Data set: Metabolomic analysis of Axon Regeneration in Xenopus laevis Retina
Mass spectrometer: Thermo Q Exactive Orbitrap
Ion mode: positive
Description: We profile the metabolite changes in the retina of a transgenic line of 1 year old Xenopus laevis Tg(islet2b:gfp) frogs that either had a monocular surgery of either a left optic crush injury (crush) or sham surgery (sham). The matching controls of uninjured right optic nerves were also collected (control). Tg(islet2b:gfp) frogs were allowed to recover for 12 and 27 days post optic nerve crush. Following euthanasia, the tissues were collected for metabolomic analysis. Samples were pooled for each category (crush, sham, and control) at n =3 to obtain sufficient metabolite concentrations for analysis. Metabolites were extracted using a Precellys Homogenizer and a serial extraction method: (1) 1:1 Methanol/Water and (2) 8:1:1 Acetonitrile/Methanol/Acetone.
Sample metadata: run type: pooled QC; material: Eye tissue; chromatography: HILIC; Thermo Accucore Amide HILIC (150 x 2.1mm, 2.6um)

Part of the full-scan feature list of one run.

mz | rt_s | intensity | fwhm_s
302.284 | 174 | 8.4e4 | 17
328.320 | 174 | 7.8e4 | 45
129.139 | 174 | 6.6e4 | 15
195.099 | 174 | 6.4e4 | 9
430.243 | 174 | 5.8e4 | 10
393.208 | 174 | 4.9e4 | 12
126.111 | 176 | 9.9e4 | 32
91.114 | 177 | 4.6e5 | 115
230.247 | 177 | 3.8e5 | 30
369.383 | 177 | 2.3e5 | 6
136.062 | 177 | 1.9e5 | 72
127.086 | 177 | 5.3e4 | 38
140.107 | 177 | 4.6e4 | 22
124.082 | 178 | 4.2e5 | 134
156.138 | 178 | 2.3e5 | 35
259.282 | 178 | 9.7e4 | 27
284.317 | 178 | 8.8e4 | 49
74.114 | 178 | 4.8e4 | 10
223.173 | 179 | 7.6e4 | 64
136.075 | 179 | 5.5e4 | 8
165.112 | 179 | 5.4e4 | 13
356.278 | 181 | 6.3e4 | 13
852.552 | 182 | 5.7e5 | 5
98.043 | 182 | 1.4e5 | 124
768.553 | 182 | 7.5e4 | 24
314.304 | 183 | 5.5e5 | 49
258.279 | 183 | 5.4e5 | 36
313.320 | 183 | 5.0e5 | 38
233.201 | 183 | 4.8e5 | 38
285.289 | 183 | 4.4e5 | 56
320.288 | 183 | 3.8e5 | 37
236.150 | 183 | 2.8e5 | 24
312.289 | 183 | 2.5e5 | 28
402.357 | 183 | 2.3e5 | 15
212.143 | 183 | 2.2e5 | 12
428.372 | 183 | 2.1e5 | 12
766.537 | 183 | 2.0e5 | 22
452.266 | 183 | 2.0e5 | 19
278.568 | 183 | 1.7e5 | 17
227.154 | 183 | 1.6e5 | 10
